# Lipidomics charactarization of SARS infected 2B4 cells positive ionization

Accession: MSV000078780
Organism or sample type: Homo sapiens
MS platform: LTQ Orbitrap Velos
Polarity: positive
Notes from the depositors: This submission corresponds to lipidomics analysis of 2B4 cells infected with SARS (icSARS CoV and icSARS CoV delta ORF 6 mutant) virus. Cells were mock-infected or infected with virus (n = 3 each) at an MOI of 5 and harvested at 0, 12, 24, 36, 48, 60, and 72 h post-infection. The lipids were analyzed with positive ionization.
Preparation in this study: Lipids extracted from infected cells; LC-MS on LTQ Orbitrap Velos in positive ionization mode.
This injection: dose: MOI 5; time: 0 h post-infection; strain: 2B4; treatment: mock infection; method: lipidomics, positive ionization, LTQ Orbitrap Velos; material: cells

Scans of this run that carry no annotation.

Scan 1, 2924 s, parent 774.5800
strong (>30%): 184.0133
medium (5-30%): 731.5162 184.9788 390.2511
weak (<5%): 633.5877 385.2571 186.0709

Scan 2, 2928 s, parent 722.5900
strong (>30%): 184.0229 185.0085
medium (5-30%): 663.4703 364.2355 186.0092
weak (<5%): 359.2385 704.5453 705.5258

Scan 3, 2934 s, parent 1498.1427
strong (>30%): 764.5933 736.6569 732.6301 722.6622 704.7906 775.7346 734.6885 791.8644 796.6262 766.7049 737.5915 780.6738 776.6211 763.0165 794.6984 763.7244 750.6976 773.7200 735.7319 747.7563 913.6200 720.6385

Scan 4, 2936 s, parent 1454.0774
strong (>30%): 720.6815 734.6141
medium (5-30%): 721.7024 747.6637 722.6761 917.6699 748.6715 733.5956 746.7759 706.5308 707.6765 761.6609 735.6379 903.8290 719.6581
weak (<5%): 693.7867 708.7692 762.7529 891.8406 732.5936 916.8030 736.6952

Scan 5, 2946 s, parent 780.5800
strong (>30%): 393.3006 392.3046 639.6182 394.3127 388.3018 762.6238
medium (5-30%): 389.3051 387.3062 419.3196 184.0372 721.5307 418.3193 420.3110 611.5450 638.6474
weak (<5%): 362.2977 391.3550 390.3029 761.6368 637.6981 361.3436

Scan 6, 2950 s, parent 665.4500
strong (>30%): 609.3876
medium (5-30%): 608.4529 553.3439 552.3333 610.0553

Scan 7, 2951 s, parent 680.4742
strong (>30%): 624.4251 662.5087 539.5944 663.5622
medium (5-30%): 623.4304 184.0635 620.5348 311.3574 185.0251 537.6525 331.3445 538.6262 645.3787 368.3133 568.3220
weak (<5%): 561.6428 598.4898 607.8258 671.2527 309.2928 535.3774 634.6406

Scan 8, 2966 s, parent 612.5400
strong (>30%): 357.0510 355.0337 356.0644 308.2858 307.2505 594.4821
medium (5-30%): 358.0562 595.2896 520.5867 269.1482 285.1802 373.1153 579.1299 596.1900 538.6535 270.1517 283.0222 286.2126 221.0256 576.5378
weak (<5%): 267.1740 371.1989

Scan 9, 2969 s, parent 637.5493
strong (>30%): 307.2671 581.2607 619.6008
medium (5-30%): 582.3182 305.2616 620.5415 311.1893 628.8801 289.3059
weak (<5%): 313.2953 563.5550 309.3166 213.1616 525.2353 308.2405 211.0618 601.6400 173.1253 329.3188 135.0558 629.5504

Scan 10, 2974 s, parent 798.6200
strong (>30%): 184.0217 657.6005
medium (5-30%): 184.9770 755.5287
weak (<5%): 739.4941 185.9977 656.5959 655.6183

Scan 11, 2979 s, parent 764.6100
strong (>30%): 184.0117
medium (5-30%): 185.0059 185.9884 623.5145 378.2414
weak (<5%): 387.2680 746.5899

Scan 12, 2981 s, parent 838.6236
strong (>30%): 653.5911 184.0113
medium (5-30%): 778.5779 779.5660
weak (<5%): 654.5492 184.9509 655.5945 652.5298 524.4691

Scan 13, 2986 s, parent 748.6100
strong (>30%): 184.0085 364.2240
medium (5-30%): 184.9924 385.2504 185.9993 730.4997
weak (<5%): 390.2436 607.5533

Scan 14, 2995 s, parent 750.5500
strong (>30%): 364.2588 390.2880 387.3030 392.2827 732.5720
medium (5-30%): 707.5272 361.2749 609.5684 359.2350 365.2448
weak (<5%): 184.0460 366.2776

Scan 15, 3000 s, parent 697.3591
strong (>30%): 323.2916 680.2836
medium (5-30%): 339.9895 305.2945
weak (<5%): 679.1361 641.4996

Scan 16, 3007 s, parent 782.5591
strong (>30%): 641.5970 723.5178 184.0426
medium (5-30%): 640.6094 599.5406 627.5490 639.5996
weak (<5%): 722.6316 642.2430 724.2264 601.6302

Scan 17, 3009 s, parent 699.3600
strong (>30%): 682.3115 323.2896 325.2767
medium (5-30%): 341.9102 324.2776 305.3413 681.1381 341.0037 340.0402 307.2361 306.3705
weak (<5%): 266.3166

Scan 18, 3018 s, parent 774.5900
strong (>30%): 184.0171
medium (5-30%): 633.5820 731.5221 184.9881 390.2435
weak (<5%): 632.5807 385.2524 186.0039

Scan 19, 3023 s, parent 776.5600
strong (>30%): 392.2638 385.2461
medium (5-30%): 184.0009 758.5555 390.2602 733.5130 635.5588 387.2674
weak (<5%): 591.5769 732.5117 392.9343 184.9834 577.5129 385.8565

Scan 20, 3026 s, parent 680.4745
strong (>30%): 311.2693 624.4189
medium (5-30%): 663.4670 662.4241 537.4278 623.4640 369.3699 184.1384 568.4272 645.4926
weak (<5%): 185.1798 323.4008 309.0956 539.7175 567.3526 669.5587 370.4525 291.3035 495.4351 147.0723 397.3783 340.0438

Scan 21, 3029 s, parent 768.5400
strong (>30%): 627.5638
medium (5-30%): 184.0414 725.5333 709.5544
weak (<5%): 628.5320

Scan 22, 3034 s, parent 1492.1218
strong (>30%): 746.6251 760.5640 732.5874
medium (5-30%): 788.7328 774.6907 734.7029 704.5861 786.7179 772.7008 605.5979 1433.2102 703.6501 747.6715 972.7523 720.7076 789.6107
weak (<5%): 929.6829 971.6989 706.5247 758.6066 943.7358 748.7290

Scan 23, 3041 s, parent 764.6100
strong (>30%): 184.0247
medium (5-30%): 185.0181 186.0032 623.5321
weak (<5%): 378.2801

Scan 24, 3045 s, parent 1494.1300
strong (>30%): 760.6212 734.7220 732.6674 788.6118 762.7053
medium (5-30%): 761.6394 774.7129 706.5604 748.6350 747.7209 746.6653 733.6173 776.6866 1435.1434 720.7451 789.6220 971.7570 943.7328 802.7583 972.7581 773.9517 607.5875

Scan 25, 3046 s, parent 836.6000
strong (>30%): 651.5632 184.0040
medium (5-30%): 777.5831
weak (<5%): 653.6019 778.5833 184.9417 652.3876

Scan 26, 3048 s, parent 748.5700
strong (>30%): 607.5518
medium (5-30%): 184.0016 606.5859 605.5967 364.2435 185.0023
weak (<5%): 608.1917 385.2451 730.5029

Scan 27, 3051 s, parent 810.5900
strong (>30%): 751.5524 184.0244
medium (5-30%): 627.5640 750.5900 655.5928 625.5524
weak (<5%): 669.6982 752.5782 185.0203

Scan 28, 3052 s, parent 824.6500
strong (>30%): 184.0187 683.6089
medium (5-30%): 184.9940 682.6467 625.5479 765.5387 681.5843
weak (<5%): 639.5483 551.5861 185.9749

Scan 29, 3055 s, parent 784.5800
strong (>30%): 184.0160 643.5881 725.5280
medium (5-30%): 724.5487 629.5890 601.5287
weak (<5%): 184.9715 741.4801 600.5322

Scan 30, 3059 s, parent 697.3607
strong (>30%): 323.3011 680.2555
medium (5-30%): 339.9984 305.2907
weak (<5%): 641.5071
